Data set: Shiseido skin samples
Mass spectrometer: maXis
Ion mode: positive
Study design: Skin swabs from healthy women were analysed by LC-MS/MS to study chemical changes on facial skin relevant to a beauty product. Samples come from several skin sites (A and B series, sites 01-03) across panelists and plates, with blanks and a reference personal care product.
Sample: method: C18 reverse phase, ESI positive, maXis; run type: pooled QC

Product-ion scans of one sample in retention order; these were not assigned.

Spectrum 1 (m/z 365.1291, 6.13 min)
328.880 / 9999
333.938 / 8474
347.854 / 6737
291.890 / 6304
294.830 / 6229
181.003 / 5000
305.249 / 4853
264.131 / 4492
279.153 / 4346
191.049 / 1739
342.101 / 942

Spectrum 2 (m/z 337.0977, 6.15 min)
212.915 / 9999
244.995 / 8599
281.892 / 8398
233.858 / 7099
335.286 / 6696
125.029 / 6595
281.184 / 6500
320.960 / 5898
290.891 / 5699
288.877 / 5000
245.869 / 4798
335.187 / 2698

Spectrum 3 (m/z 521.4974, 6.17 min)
507.496 / 9999
498.500 / 5961
451.496 / 3874
451.999 / 2846
433.476 / 2737
488.489 / 2629
446.859 / 2602
442.810 / 2575
514.348 / 2439
342.931 / 2221
451.958 / 2195
403.793 / 2086
486.809 / 1979
516.491 / 1979
365.061 / 1843
495.816 / 1843
442.474 / 1815
233.188 / 1734
474.801 / 1734
296.853 / 1653
492.479 / 1653
287.019 / 1599
512.031 / 1599
414.894 / 1517
500.350 / 1463
342.895 / 1409
388.896 / 1328
329.971 / 1301

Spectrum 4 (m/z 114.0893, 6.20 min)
114.090 / 9999
87.088 / 1766

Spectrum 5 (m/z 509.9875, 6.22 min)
507.502 / 9999
395.487 / 6352
455.934 / 5292
307.863 / 4314
320.968 / 3569
195.069 / 3452
498.997 / 3176
360.847 / 3020
324.312 / 2981
443.491 / 2942
454.793 / 2863
498.486 / 2863
384.857 / 2431
504.722 / 2392
432.925 / 2274
176.967 / 2118
445.196 / 2079
460.489 / 1843
457.812 / 1804
434.771 / 1490
495.897 / 1294
498.767 / 823
491.393 / 706
495.538 / 627
446.880 / 588
495.823 / 510
254.956 / 471

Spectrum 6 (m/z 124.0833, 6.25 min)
124.085 / 9999
124.035 / 2189
124.108 / 1467
123.062 / 846

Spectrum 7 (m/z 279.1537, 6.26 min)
149.022 / 9999
205.085 / 1692
150.029 / 1410
167.034 / 998
223.162 / 671
213.809 / 535
206.103 / 404
256.944 / 381
230.938 / 376
223.102 / 313
117.070 / 263
213.899 / 204

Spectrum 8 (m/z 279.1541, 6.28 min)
149.022 / 9999
205.085 / 2157
150.025 / 1062
157.023 / 445
257.940 / 367
206.148 / 334
179.105 / 305
176.917 / 301
223.091 / 220
277.216 / 209

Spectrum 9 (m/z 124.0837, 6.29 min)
124.088 / 9999
123.082 / 3803
123.055 / 3725
124.194 / 431

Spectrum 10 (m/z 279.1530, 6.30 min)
149.023 / 9999
205.080 / 2281
167.035 / 2242
150.028 / 1215
194.906 / 1145
163.025 / 895
239.143 / 872
251.909 / 864
261.921 / 802
251.078 / 795
131.002 / 740
268.954 / 568
206.085 / 561
203.922 / 514
230.924 / 460
147.115 / 444
242.853 / 420
117.069 / 366
221.923 / 343
279.152 / 335
277.205 / 304
224.929 / 280

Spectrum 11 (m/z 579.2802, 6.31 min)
301.140 / 9999
557.016 / 1228
553.980 / 1216
560.516 / 1193
506.818 / 1098
488.833 / 956
214.924 / 909
535.978 / 862
339.298 / 850
472.729 / 779
374.810 / 720
486.848 / 709
531.837 / 696
470.765 / 673
564.846 / 673
533.011 / 649
521.007 / 567
298.710 / 543
298.242 / 413
399.667 / 401
562.780 / 319
178.945 / 224

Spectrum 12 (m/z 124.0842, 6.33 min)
124.084 / 9999
98.164 / 451

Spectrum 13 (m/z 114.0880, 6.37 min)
114.090 / 9999
114.069 / 3589

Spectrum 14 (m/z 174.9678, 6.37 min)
158.009 / 9999
151.041 / 8863

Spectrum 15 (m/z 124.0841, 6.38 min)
124.084 / 9999
88.954 / 4394
120.006 / 2727

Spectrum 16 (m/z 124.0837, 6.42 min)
124.085 / 9999
124.037 / 2575
124.142 / 1500
123.113 / 1227

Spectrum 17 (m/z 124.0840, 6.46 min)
124.086 / 9999
120.033 / 1622
100.040 / 1490

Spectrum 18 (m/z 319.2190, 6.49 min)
319.221 / 9999
317.208 / 4187
295.197 / 3576
266.951 / 2927
303.082 / 2763
315.070 / 2439
212.920 / 2154
230.921 / 1586
312.894 / 1138
296.819 / 975
228.194 / 813

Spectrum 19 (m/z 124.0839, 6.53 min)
124.086 / 9999
105.932 / 1681
122.159 / 912
122.143 / 513

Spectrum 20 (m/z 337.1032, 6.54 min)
337.102 / 9999
335.273 / 2925
329.878 / 2805
255.092 / 2149
320.943 / 1999
238.110 / 1671
335.231 / 1462
335.158 / 1402
281.825 / 537
321.342 / 478

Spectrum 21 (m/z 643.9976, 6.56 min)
389.875 / 9999
291.827 / 6769
450.324 / 6769
629.981 / 6392
349.309 / 6089
453.781 / 6016
355.809 / 5640
509.950 / 5337
468.374 / 4887
300.864 / 4587
426.721 / 4587
523.320 / 4511
393.800 / 4435
600.990 / 4362
589.018 / 4286
560.717 / 4134
607.624 / 4059
590.785 / 3758
501.761 / 3609
626.744 / 3609
536.767 / 3233
542.946 / 2857
626.246 / 2781
435.660 / 2556
478.014 / 1805
141.970 / 1354
603.739 / 1354

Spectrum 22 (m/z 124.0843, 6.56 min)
124.087 / 9999
124.037 / 2717
124.047 / 2478

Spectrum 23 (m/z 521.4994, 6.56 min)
507.497 / 9999
498.490 / 3947
516.500 / 1518
459.327 / 1332
231.113 / 1203
395.482 / 1145
236.960 / 1063
442.181 / 1063
508.530 / 1063
499.491 / 1028
508.497 / 1028
501.010 / 1005
406.092 / 993
248.913 / 911
150.961 / 806
182.034 / 806
510.503 / 806
519.260 / 806
312.965 / 795
339.220 / 771
343.797 / 759
499.165 / 724
444.893 / 666
188.025 / 654
371.874 / 643
500.486 / 631
369.857 / 619
462.780 / 619

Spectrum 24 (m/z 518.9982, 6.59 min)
498.491 / 9999
156.888 / 4475
375.813 / 4021
498.995 / 3845
348.429 / 3567
452.943 / 3322
345.812 / 3286
507.444 / 3286
225.002 / 3008
507.496 / 2832
307.883 / 2656
472.937 / 2551
428.855 / 2517
414.262 / 2447
498.782 / 2378
279.191 / 2342
382.858 / 2342
429.842 / 2203
508.002 / 2098
404.263 / 1922
501.983 / 1853
488.811 / 1817
498.826 / 1817
407.815 / 1748
504.720 / 1748
259.878 / 1609
386.875 / 1573
223.900 / 1538

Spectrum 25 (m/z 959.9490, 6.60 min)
959.963 / 9999
957.986 / 1694
608.781 / 1605
843.755 / 1189
579.339 / 1144
636.720 / 1114
836.819 / 1070
778.690 / 1055
926.530 / 1055
684.949 / 1025
925.596 / 1025
477.044 / 981
343.197 / 965
765.627 / 951
509.995 / 921
779.690 / 773
250.104 / 758
824.787 / 713
932.092 / 654
727.381 / 609
943.700 / 594
544.792 / 579
957.891 / 579
794.195 / 490
339.253 / 357
815.079 / 297
480.750 / 282
696.196 / 282

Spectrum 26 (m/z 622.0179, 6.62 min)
475.990 / 9999
558.024 / 8681
540.007 / 6444
415.965 / 4846
289.933 / 4511
247.932 / 4202
477.984 / 4202
314.839 / 3651
486.832 / 3558
508.318 / 3528
588.454 / 3437
354.827 / 3252
291.945 / 3128
270.003 / 3098
227.990 / 3069
231.908 / 3007
185.953 / 2884
541.033 / 2854
441.812 / 2822
204.980 / 2792
395.973 / 2701
376.010 / 2669
457.988 / 2669
366.862 / 2639
398.956 / 2607
450.921 / 2578
585.025 / 2578
478.820 / 2545

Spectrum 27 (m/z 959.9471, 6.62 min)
958.009 / 9999
377.420 / 9789
809.687 / 7764
698.656 / 6275
630.672 / 5850
718.676 / 5635
826.046 / 5530
704.649 / 5319
791.621 / 4467
846.656 / 4467
944.032 / 4255
706.655 / 3510
296.189 / 2021
319.329 / 2021
937.966 / 2021
525.325 / 1915
695.011 / 1915
718.745 / 1170

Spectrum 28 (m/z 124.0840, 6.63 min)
124.086 / 9999
123.049 / 1961
123.092 / 1383
124.059 / 1156
124.031 / 1033

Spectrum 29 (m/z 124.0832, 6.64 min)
124.086 / 9999
123.054 / 2281
124.426 / 947
124.206 / 558

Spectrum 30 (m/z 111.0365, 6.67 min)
88.021 / 9999
86.940 / 3816
99.962 / 2749

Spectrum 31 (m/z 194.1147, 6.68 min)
194.117 / 9999
158.959 / 1839
177.034 / 1781
176.990 / 1692
159.853 / 564

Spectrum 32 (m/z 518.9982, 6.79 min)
507.498 / 9999
498.492 / 5820
508.001 / 4902
481.820 / 2646
461.989 / 2395
494.304 / 1977
501.856 / 1894
519.003 / 1838
510.514 / 1810
499.078 / 1643
516.503 / 1615
447.840 / 1560
503.490 / 1476
232.210 / 1421
517.249 / 1421
516.377 / 891
500.797 / 752
150.962 / 724
510.007 / 613
325.942 / 501

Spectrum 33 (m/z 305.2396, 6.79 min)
305.242 / 9999
293.702 / 3139
261.898 / 2092
223.127 / 2031
199.171 / 1999
223.168 / 1354

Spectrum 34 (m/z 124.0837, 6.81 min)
124.087 / 9999
117.932 / 674

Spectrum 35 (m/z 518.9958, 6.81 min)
507.499 / 9999
498.496 / 3767
257.996 / 2488
448.833 / 1953
236.958 / 1791
358.982 / 1791
470.794 / 1651
451.488 / 1605
516.473 / 1605
287.025 / 1581
322.974 / 1488
453.951 / 1326
352.807 / 1070
441.983 / 907
430.665 / 465
159.803 / 419
266.277 / 419
342.906 / 419
430.927 / 419
445.868 / 419
490.371 / 395

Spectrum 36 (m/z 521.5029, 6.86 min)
507.508 / 9999
508.499 / 3786
418.998 / 3520
424.474 / 3454
364.865 / 3156
489.479 / 2925
453.821 / 2756
379.346 / 2658
250.909 / 2425
359.870 / 2425
388.784 / 2425
201.066 / 2292
442.877 / 2259
474.796 / 2192
410.848 / 2093
408.885 / 1960
498.670 / 1960
442.834 / 1893
459.859 / 1727
498.984 / 1727
450.224 / 1628
465.381 / 1163
519.489 / 797
330.852 / 631
464.003 / 631
499.094 / 598
502.758 / 498

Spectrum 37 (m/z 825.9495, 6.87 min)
581.927 / 9999
337.904 / 9688
335.916 / 9376
695.980 / 9059
732.708 / 9059
445.985 / 7814
521.909 / 7606
588.694 / 7392
590.777 / 7081
478.959 / 6977
787.838 / 6977
466.852 / 6874
526.740 / 6770
698.690 / 6666
547.773 / 6144
485.854 / 6040
586.917 / 5729
822.037 / 5625
586.776 / 5103
708.671 / 4478
789.522 / 4374
265.896 / 4270
750.883 / 3855
758.379 / 2813
424.900 / 1876

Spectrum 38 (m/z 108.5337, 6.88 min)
98.509 / 9999
90.529 / 3896
96.006 / 3857
97.513 / 2361
92.630 / 1273
99.537 / 524

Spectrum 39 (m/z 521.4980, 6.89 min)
507.501 / 9999
414.478 / 3481
337.288 / 3015
377.871 / 2993
320.885 / 2112
457.301 / 2042
331.868 / 1787
508.002 / 1717
368.965 / 1694
498.487 / 1694
300.948 / 1345
454.932 / 951
442.053 / 626
342.922 / 511
310.798 / 255

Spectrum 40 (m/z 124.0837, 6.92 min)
124.087 / 9999
107.064 / 2049

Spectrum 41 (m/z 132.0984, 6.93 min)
132.100 / 9999
113.964 / 5527
90.946 / 3762
115.966 / 3593
109.014 / 3423
119.020 / 3186
87.096 / 3051
86.096 / 2304
109.067 / 1017
108.968 / 915
108.035 / 373

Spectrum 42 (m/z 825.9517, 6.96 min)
736.636 / 9999
823.014 / 7464
584.969 / 6793
196.901 / 6271
764.846 / 6047
337.935 / 5599
435.038 / 5599
355.899 / 5525
587.368 / 5074
812.038 / 5000
728.714 / 4925
764.697 / 4925
187.030 / 4776
554.748 / 4776
524.011 / 4403
695.944 / 4403
364.864 / 4179
714.676 / 4105
788.956 / 4030
823.527 / 3806
528.789 / 3508
696.948 / 3210
779.787 / 2986
693.947 / 2762
505.421 / 2015
739.972 / 2015
581.911 / 1642
794.961 / 1344

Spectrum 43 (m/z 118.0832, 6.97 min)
118.087 / 9999

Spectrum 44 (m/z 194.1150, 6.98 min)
175.990 / 9999
176.890 / 8022
175.821 / 2367

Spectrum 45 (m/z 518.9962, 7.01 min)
507.495 / 9999
507.996 / 4172
338.228 / 4065
234.904 / 3740
327.870 / 3130
498.483 / 2986
484.855 / 2842
508.494 / 2517
221.910 / 2446
319.932 / 2409
328.847 / 2302
220.929 / 2123
258.965 / 2123
509.009 / 1979
390.879 / 1942
498.827 / 1798
490.050 / 1618
292.856 / 1546
481.235 / 1511
322.909 / 1151
244.962 / 828
372.785 / 503

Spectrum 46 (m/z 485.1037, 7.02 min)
485.110 / 9999
459.164 / 936
410.971 / 893
292.908 / 883
442.542 / 883
237.068 / 841
423.367 / 831
427.343 / 778
183.031 / 704
369.308 / 704
435.365 / 589
354.867 / 557
203.062 / 526
206.032 / 526
483.116 / 505
418.770 / 452
438.821 / 399
422.999 / 347
414.902 / 326
436.881 / 273
426.388 / 242
426.719 / 221
102.124 / 189
404.181 / 137

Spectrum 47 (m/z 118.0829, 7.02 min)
118.086 / 9999
117.138 / 1304

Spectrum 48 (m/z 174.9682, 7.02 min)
174.971 / 9999
130.040 / 6791
150.010 / 3442
150.302 / 976

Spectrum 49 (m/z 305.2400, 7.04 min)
305.244 / 9999
251.910 / 3398
274.110 / 2783
179.048 / 2168
280.861 / 1780

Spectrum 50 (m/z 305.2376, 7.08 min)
260.908 / 9999
262.954 / 8507
252.894 / 8047
290.341 / 4367
292.297 / 3793
289.232 / 2873
288.997 / 1840
293.048 / 1495

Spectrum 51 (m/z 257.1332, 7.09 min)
257.135 / 9999
213.108 / 5405
230.126 / 3945
